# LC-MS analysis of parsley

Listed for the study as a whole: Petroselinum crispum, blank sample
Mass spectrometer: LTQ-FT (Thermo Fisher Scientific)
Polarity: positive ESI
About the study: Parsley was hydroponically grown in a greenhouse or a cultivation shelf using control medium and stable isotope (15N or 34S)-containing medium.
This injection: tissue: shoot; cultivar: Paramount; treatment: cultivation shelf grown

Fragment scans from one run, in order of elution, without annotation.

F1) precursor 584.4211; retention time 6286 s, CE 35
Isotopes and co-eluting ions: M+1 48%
567.435(999); 492.263(493); 566.443(406); 493.512(307); 527.290(280); 475.498(195); 220.912(184); 337.386(167); 354.215(141); 548.513(113)
281.256(112); 568.343(109); 539.207(109); 323.296(107); 209.217(106); 444.441(105); 525.588(102); 383.385(101); 285.221(97); 239.163(95)
321.278(93); 456.396(91); 510.880(89); 428.498(86); 339.353(84); 197.197(84); 371.274(83); 336.207(83)

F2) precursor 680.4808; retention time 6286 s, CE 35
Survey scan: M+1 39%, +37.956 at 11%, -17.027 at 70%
367.368(999); 624.372(643); 424.362(519); 519.670(489); 661.648(453); 620.356(374); 633.031(320); 423.482(319); 568.371(286); 368.213(269)
594.538(255); 489.294(248); 553.866(245); 662.887(244); 427.500(242); 636.762(214); 621.703(205); 512.592(180); 648.724(176); 639.742(175)
378.262(160); 351.397(151); 404.351(143); 552.498(139); 342.394(138); 501.826(135); 361.085(133); 369.143(129)

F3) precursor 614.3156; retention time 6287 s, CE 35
595.568(999); 567.534(385); 521.122(289); 596.524(234); 555.616(191); 443.495(178); 461.418(146); 568.461(137); 585.551(129); 539.803(119)
513.005(109); 527.594(104); 481.413(98); 525.388(95); 379.217(91); 552.509(89); 347.338(88); 542.453(86); 385.343(85); 569.346(84)
570.418(82); 261.229(82); 425.341(80); 408.751(80); 467.547(79); 499.437(79); 553.509(78); 311.307(73)

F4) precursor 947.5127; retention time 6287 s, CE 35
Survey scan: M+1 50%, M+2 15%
669.304(999); 697.363(357); 928.949(193); 886.204(125); 699.270(107); 687.740(83); 517.663(82); 715.557(82); 681.583(79); 806.463(79)
649.492(73); 860.663(68); 861.769(67); 716.572(66); 596.440(63); 912.009(63); 902.648(60); 635.592(58); 667.294(58); 690.289(57)
815.741(56); 915.623(51); 598.690(51); 813.488(50); 749.600(50); 688.625(49); 929.822(48); 535.403(48)

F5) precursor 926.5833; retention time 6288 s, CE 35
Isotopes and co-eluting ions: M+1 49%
585.607(999); 909.583(635); 868.798(576); 869.818(240); 881.096(217); 567.467(211); 792.540(198); 893.663(197); 852.548(180); 616.973(174)
539.525(158); 838.861(156); 853.492(133); 866.737(128); 493.359(120); 908.753(117); 826.776(111); 815.499(104); 543.152(104); 797.427(104)
617.615(103); 369.214(101); 637.803(92); 864.742(91); 897.776(91); 793.545(91); 634.396(91); 774.946(90)

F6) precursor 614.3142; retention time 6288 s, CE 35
595.469(999); 567.532(324); 553.443(272); 596.372(263); 568.635(243); 539.653(145); 521.455(144); 311.329(134); 499.044(128); 221.167(120)
507.510(119); 459.511(118); 395.268(113); 325.349(108); 555.445(108); 307.257(99); 433.421(94); 503.290(91); 233.096(91); 581.521(90)
287.198(83); 577.735(80); 445.345(72); 425.446(72); 569.651(70); 439.285(68); 365.204(65); 443.536(65)

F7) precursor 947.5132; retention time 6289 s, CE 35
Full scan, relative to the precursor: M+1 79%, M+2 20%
669.258(999); 697.491(316); 929.508(232); 637.578(195); 928.507(189); 565.424(149); 651.442(115); 930.403(115); 875.625(112); 813.587(102)
785.404(99); 915.839(98); 653.649(95); 771.692(87); 893.741(83); 635.719(82); 803.778(75); 857.988(72); 886.750(69); 890.914(69)
862.982(68); 681.572(65); 873.118(59); 517.509(57); 544.509(56); 848.313(55); 912.031(54); 549.420(51)

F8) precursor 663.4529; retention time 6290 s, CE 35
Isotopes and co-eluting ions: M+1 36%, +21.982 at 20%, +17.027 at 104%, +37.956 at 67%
607.314(999); 551.344(492); 495.302(66); 550.713(43); 644.883(32); 645.902(25)

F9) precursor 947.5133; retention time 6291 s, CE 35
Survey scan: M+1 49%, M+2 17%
669.408(999); 697.407(288); 929.628(221); 785.488(102); 928.467(85); 772.045(78); 651.646(75); 903.740(61); 886.885(61); 902.689(60)
653.592(59); 877.593(59); 873.766(59); 705.909(58); 812.006(56); 761.524(56); 565.437(49); 887.895(49); 646.264(48); 795.069(47)
815.440(45); 639.457(44); 924.945(40); 670.225(39); 770.658(37); 698.326(36); 650.590(36); 885.645(34)

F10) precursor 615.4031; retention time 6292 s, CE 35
597.586(999); 596.422(430); 523.058(292); 557.514(221); 221.141(138); 415.185(135); 569.880(130); 541.420(127); 310.025(126); 361.204(122)
571.834(109); 237.223(102); 429.409(90); 527.622(87); 249.146(81); 523.737(80); 377.423(78); 579.575(77); 554.639(76); 582.974(71)
394.324(71); 341.395(70); 509.272(70); 387.396(69); 286.328(68); 355.734(68); 311.199(66); 245.149(62)

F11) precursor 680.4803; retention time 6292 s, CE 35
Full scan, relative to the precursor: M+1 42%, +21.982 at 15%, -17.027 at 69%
423.395(999); 367.300(601); 661.577(546); 662.585(531); 620.886(460); 621.776(217); 545.579(193); 634.053(165); 495.033(162); 623.952(156)
451.676(146); 564.365(145); 535.646(140); 424.463(135); 592.019(134); 519.496(134); 327.182(131); 426.693(117); 604.244(111); 550.868(104)
619.586(94); 554.817(80); 537.568(78); 644.681(76); 323.307(75); 548.638(72); 547.802(70); 589.509(68)

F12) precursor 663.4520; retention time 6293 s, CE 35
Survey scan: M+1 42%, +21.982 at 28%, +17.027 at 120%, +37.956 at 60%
607.367(999); 551.312(525); 495.383(39); 645.604(36)

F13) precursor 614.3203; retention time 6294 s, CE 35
595.504(999); 596.593(372); 567.500(324); 568.594(258); 539.401(214); 553.452(190); 555.525(190); 525.579(177); 554.569(159); 405.482(141)
509.483(122); 311.238(120); 399.200(118); 585.421(114); 458.985(104); 597.587(102); 429.399(101); 500.652(100); 499.397(93); 480.045(89)
411.464(86); 295.128(86); 497.345(85); 391.375(83); 307.269(82); 251.117(81); 441.356(81); 521.410(81)

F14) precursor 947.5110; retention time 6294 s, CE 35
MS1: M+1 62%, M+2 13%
669.451(999); 670.477(221); 697.430(209); 929.651(169); 930.540(109); 651.453(93); 861.413(92); 653.057(90); 880.837(81); 857.633(74)
887.729(67); 719.477(61); 657.251(61); 911.739(60); 655.457(59); 639.697(57); 901.912(54); 583.364(53); 705.532(51); 775.501(51)
855.483(50); 715.512(49); 663.425(49); 757.992(48); 837.849(48); 741.473(48); 577.511(47); 899.147(47)

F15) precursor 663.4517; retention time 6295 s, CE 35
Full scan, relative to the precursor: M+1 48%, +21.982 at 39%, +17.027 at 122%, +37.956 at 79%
607.316(999); 551.327(510); 495.358(52); 645.567(36)

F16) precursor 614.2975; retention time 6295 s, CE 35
595.451(999); 567.535(421); 596.422(322); 555.547(235); 525.430(184); 521.460(177); 553.376(162); 539.470(158); 311.371(150); 337.248(137)
537.496(127); 193.016(126); 497.479(117); 459.242(113); 582.183(112); 577.637(112); 433.301(107); 557.545(106); 471.652(97); 568.505(96)
554.663(90); 509.535(82); 514.870(81); 441.444(79); 315.258(79); 351.393(76); 569.444(75); 423.218(71)

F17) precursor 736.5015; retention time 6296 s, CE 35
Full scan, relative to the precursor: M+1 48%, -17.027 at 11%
676.555(999); 718.738(807); 453.417(438); 675.628(357); 719.714(290); 447.188(239); 717.502(234); 513.438(223); 691.564(221); 479.223(206)
481.957(199); 452.484(190); 498.386(187); 562.605(182); 674.459(177); 456.378(170); 565.618(164); 645.719(163); 661.647(136); 391.251(133)
633.556(131); 692.543(128); 423.673(126); 432.087(122); 483.815(121); 273.338(120); 590.727(119); 520.535(114)

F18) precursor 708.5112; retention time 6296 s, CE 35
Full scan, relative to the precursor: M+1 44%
690.220(999); 648.469(957); 429.335(661); 453.335(653); 574.318(603); 649.532(575); 661.617(496); 663.322(470); 451.371(429); 605.433(423)
466.044(408); 438.115(389); 465.199(327); 328.190(309); 583.635(301); 632.552(289); 418.513(286); 509.365(279); 242.742(276); 533.573(275)
619.608(268); 452.338(243); 691.800(242); 458.447(225); 676.648(224); 497.452(215); 594.670(198); 425.282(195)

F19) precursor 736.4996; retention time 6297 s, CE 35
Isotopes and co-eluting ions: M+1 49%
718.741(999); 676.601(785); 717.846(606); 699.779(552); 700.695(446); 661.827(444); 648.601(401); 601.276(339); 625.079(330); 523.422(297)
481.522(281); 518.248(279); 314.230(272); 635.458(252); 577.568(247); 527.723(222); 447.373(222); 256.933(216); 581.519(213); 366.164(210)
264.146(206); 679.830(204); 524.489(201); 616.056(200); 310.227(181); 548.617(168); 292.262(166); 403.457(149)

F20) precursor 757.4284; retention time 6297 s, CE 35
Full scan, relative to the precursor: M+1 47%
739.208(999); 507.326(883); 711.769(500); 641.484(419); 739.956(408); 699.558(385); 617.958(291); 683.937(262); 497.356(258); 669.858(219)
389.402(213); 729.819(210); 623.413(203); 685.580(188); 272.997(175); 505.289(170); 491.522(146); 489.484(140); 461.453(130); 597.668(127)
313.021(121); 628.890(116); 563.685(116); 696.055(106); 554.390(106); 513.090(94); 573.255(91); 266.862(91)

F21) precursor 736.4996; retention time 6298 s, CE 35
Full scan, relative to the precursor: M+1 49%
719.472(999); 678.766(749); 679.528(637); 459.285(514); 565.111(396); 677.431(343); 601.440(321); 553.763(315); 533.680(282); 421.327(270)
536.883(261); 718.594(251); 443.246(249); 410.238(237); 549.631(231); 680.520(210); 395.217(192); 283.793(188); 573.529(187); 663.407(186)
703.629(185); 700.921(182); 214.772(181); 407.428(180); 313.235(179); 579.775(174); 650.677(171); 514.273(167)

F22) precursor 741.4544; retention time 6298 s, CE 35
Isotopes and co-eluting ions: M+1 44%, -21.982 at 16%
491.310(999)

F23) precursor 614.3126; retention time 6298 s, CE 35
595.536(999); 567.560(610); 596.421(520); 337.271(450); 553.270(437); 539.288(372); 525.310(353); 537.287(336); 521.443(288); 577.439(252)
242.722(215); 568.772(200); 440.991(175); 425.031(166); 582.271(156); 421.485(146); 569.831(146); 538.447(142); 399.262(140); 367.255(138)
307.275(133); 526.935(127); 380.966(122); 349.233(119); 312.323(117); 458.844(116); 581.204(116); 555.872(115)

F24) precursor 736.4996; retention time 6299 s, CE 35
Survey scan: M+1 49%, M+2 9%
676.348(999); 718.812(949); 524.259(860); 717.526(764); 693.698(685); 601.780(486); 719.730(428); 678.665(402); 521.495(389); 682.798(359)
482.265(295); 677.332(288); 589.747(270); 571.363(248); 563.717(243); 623.629(236); 569.343(235); 260.005(229); 516.655(226); 491.410(216)
579.463(209); 429.796(202); 231.960(201); 223.955(199); 591.584(194); 407.460(185); 593.479(182); 405.474(177)

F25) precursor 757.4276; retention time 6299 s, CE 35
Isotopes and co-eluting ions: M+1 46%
507.235(999); 738.780(536); 739.680(394); 699.668(280); 713.723(217); 667.509(156); 655.463(145); 697.461(139); 582.100(130); 281.329(123)
698.648(121); 343.199(120); 670.271(119); 461.408(109); 443.274(109); 534.542(106); 566.480(99); 553.565(97); 540.218(90); 695.529(89)
509.494(85); 738.152(85); 725.497(85); 710.675(85); 658.230(83); 345.101(80); 431.461(80); 569.174(79)

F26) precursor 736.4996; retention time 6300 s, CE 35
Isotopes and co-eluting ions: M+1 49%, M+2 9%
719.585(999); 677.514(278); 691.728(161); 481.247(160); 679.120(154); 601.409(151); 564.255(144); 531.151(108); 675.481(106); 496.033(106)
465.242(104); 553.507(103); 693.754(97); 681.119(93); 449.172(90); 567.550(90); 665.604(90); 459.151(84); 707.411(84); 663.644(81)
617.670(80); 476.093(78); 528.167(76); 633.445(75); 472.462(74); 662.628(74); 478.775(74); 703.407(71)

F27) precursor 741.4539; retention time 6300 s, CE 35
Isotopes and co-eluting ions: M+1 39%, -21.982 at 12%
491.374(999)

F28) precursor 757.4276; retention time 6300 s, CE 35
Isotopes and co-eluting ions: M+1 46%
739.728(999); 507.190(667); 508.391(435); 740.819(260); 699.751(259); 700.703(232); 731.800(207); 712.612(180); 505.349(170); 503.394(169)
531.450(135); 721.966(131); 673.269(129); 632.276(127); 711.694(120); 640.337(114); 408.234(111); 698.757(109); 515.426(107); 545.472(104)
623.806(95); 339.220(82); 669.680(80); 713.658(78); 616.344(77); 389.437(75); 606.630(75); 526.547(71)

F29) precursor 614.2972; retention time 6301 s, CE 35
537.490(999); 595.758(978); 539.265(569); 349.320(467); 357.226(380); 584.368(346); 395.460(345); 322.385(219); 541.616(199); 519.802(189)
455.375(182); 471.213(182); 337.137(169); 534.976(168); 393.685(165); 491.663(152); 578.629(109); 493.268(91); 459.811(82); 475.864(77)
596.556(63)

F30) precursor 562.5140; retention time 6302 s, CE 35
545.498(999); 504.617(808); 396.488(761); 519.437(465); 485.736(462); 428.158(410); 544.404(405); 421.091(323); 267.115(319); 503.369(282)
377.439(274); 507.200(239); 534.799(232); 531.299(223); 440.322(220); 502.598(184); 535.434(184); 490.592(155); 486.398(140); 264.923(131)
518.402(122); 546.180(105); 474.903(105)

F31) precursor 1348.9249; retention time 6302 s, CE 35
1348.426(999)

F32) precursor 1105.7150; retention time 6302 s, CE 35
1087.376(999); 1088.073(417); 1013.331(388); 1061.587(288); 889.664(245); 1097.010(209); 778.426(203); 615.606(192); 658.226(189)

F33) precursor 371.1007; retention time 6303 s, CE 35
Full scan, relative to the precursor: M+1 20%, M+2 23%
355.069(999)

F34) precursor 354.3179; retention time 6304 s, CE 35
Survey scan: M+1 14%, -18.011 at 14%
313.199(999); 331.030(528); 267.026(118); 295.190(82); 284.944(22)

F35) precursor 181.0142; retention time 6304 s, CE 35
139.922(999); 163.088(58); 138.954(24); 153.093(23)

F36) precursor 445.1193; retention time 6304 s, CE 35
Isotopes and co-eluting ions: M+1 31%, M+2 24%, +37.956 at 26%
429.048(999); 341.066(184); 426.320(22)

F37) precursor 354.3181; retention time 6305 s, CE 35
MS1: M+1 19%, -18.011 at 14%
313.197(999); 331.005(510); 266.987(254); 295.168(87); 285.048(47); 129.058(21)

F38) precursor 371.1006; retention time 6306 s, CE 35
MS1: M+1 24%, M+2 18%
355.101(999); 329.806(31)

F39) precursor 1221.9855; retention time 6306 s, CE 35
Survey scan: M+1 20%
1090.093(999); 990.099(481); 978.084(234); 878.120(188); 890.101(143); 778.138(78); 1091.131(69); 979.107(56); 766.041(48); 866.100(37)
878.993(34); 991.147(33); 1070.031(29); 665.974(24); 970.061(23); 858.077(23)

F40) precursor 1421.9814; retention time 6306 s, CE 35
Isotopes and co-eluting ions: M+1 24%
1290.086(999); 1190.051(927); 1090.108(638); 978.129(350); 1078.132(333); 1178.096(174); 866.105(101); 878.199(60); 1291.223(59); 1079.110(59)
966.058(58); 1191.175(39); 766.116(37); 979.162(35); 958.184(31); 1170.133(26); 1091.183(23); 1179.163(23); 746.046(21); 1058.066(20)
1270.195(20)

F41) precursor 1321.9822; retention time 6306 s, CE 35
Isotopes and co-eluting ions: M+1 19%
1190.138(999); 1090.099(647); 990.122(345); 978.145(270); 1078.082(210); 878.127(187); 1191.057(85); 866.043(82); 766.103(59); 1091.130(52)
1079.156(46); 979.139(46); 1070.080(35); 966.116(31); 778.150(26); 1170.184(25); 958.166(25); 879.120(23); 767.188(22); 991.175(21)

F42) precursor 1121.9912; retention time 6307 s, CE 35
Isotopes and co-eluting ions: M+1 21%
990.094(999); 890.093(326); 878.080(301); 778.058(145); 991.182(127); 879.097(82); 790.051(54); 766.033(49); 891.087(41); 666.000(37)
970.089(34); 678.149(30); 858.098(27); 779.089(26); 767.177(25); 758.069(22); 870.188(21)

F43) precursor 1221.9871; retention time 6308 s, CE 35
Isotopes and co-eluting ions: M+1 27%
1090.089(999); 990.107(501); 978.084(268); 878.090(225); 890.140(147); 1091.190(91); 778.090(86); 879.041(56); 979.152(55); 991.195(49)
766.089(44); 858.133(38); 866.054(36); 1070.045(35); 666.036(28); 746.067(22); 767.217(21); 867.111(21)

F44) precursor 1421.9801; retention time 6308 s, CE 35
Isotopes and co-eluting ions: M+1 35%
1290.081(999); 1190.057(840); 1090.084(558); 1078.047(329); 978.115(281); 1178.128(199); 878.176(86); 1291.046(60); 866.040(57); 965.985(52)
1079.141(51); 1191.042(51); 979.138(47); 766.172(47); 1091.138(34); 1269.927(33); 1070.123(28); 1058.111(25); 958.234(24); 867.120(23)
1170.090(23); 745.983(21); 1179.188(21)

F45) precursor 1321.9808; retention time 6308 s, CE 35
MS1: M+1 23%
1190.074(999); 1090.032(631); 990.102(311); 978.134(251); 1078.087(220); 878.143(175); 1191.110(73); 866.114(61); 766.015(51); 1091.141(47)
979.107(45); 1170.168(29); 1079.175(28); 966.122(26); 858.190(23); 778.267(22)

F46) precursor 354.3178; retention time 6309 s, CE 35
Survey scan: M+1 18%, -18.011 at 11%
313.312(999); 331.128(424); 295.175(53); 330.208(32); 326.327(31); 335.899(27); 267.076(21)

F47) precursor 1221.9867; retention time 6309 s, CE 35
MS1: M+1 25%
1090.140(999); 990.109(489); 978.100(240); 878.113(215); 890.114(148); 778.147(86); 1091.099(73); 766.078(49); 979.105(43); 866.098(40)
991.072(40); 879.134(37); 1070.161(32); 666.085(25); 858.086(24); 767.042(22); 958.209(21); 970.085(20)

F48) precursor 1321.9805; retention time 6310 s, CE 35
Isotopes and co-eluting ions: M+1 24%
1190.093(999); 1090.104(665); 990.147(311); 978.085(268); 1078.109(202); 878.102(167); 1191.125(94); 1091.101(65); 766.092(59); 866.076(57)
979.095(48); 1079.090(44); 966.064(33); 1170.071(29); 879.219(28); 858.072(27); 991.165(27); 778.106(24); 958.153(22)

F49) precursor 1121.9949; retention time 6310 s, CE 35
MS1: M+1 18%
990.094(999); 890.097(322); 878.045(288); 778.072(132); 991.138(131); 790.121(67); 879.148(67); 766.016(56); 970.118(40); 891.185(38)
779.167(33); 666.033(32); 678.149(32); 858.167(30); 766.995(23)

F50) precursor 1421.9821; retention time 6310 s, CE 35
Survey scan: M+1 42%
1290.078(999); 1190.089(995); 1090.094(615); 978.125(339); 1078.056(330); 1178.080(172); 1291.091(102); 1191.134(93); 866.100(89); 878.110(85)
966.070(58); 1079.114(57); 979.110(51); 1091.195(48); 766.118(42); 1179.125(41); 867.123(30); 958.120(29); 1170.035(29); 1270.234(27)
846.216(26); 1058.074(25)

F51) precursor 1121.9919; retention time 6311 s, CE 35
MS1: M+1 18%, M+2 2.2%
990.091(999); 890.059(320); 878.083(300); 991.219(173); 778.085(151); 879.227(96); 790.124(62); 766.074(59); 970.150(53); 666.045(50)
779.106(37); 891.161(31); 678.125(29); 758.135(22)
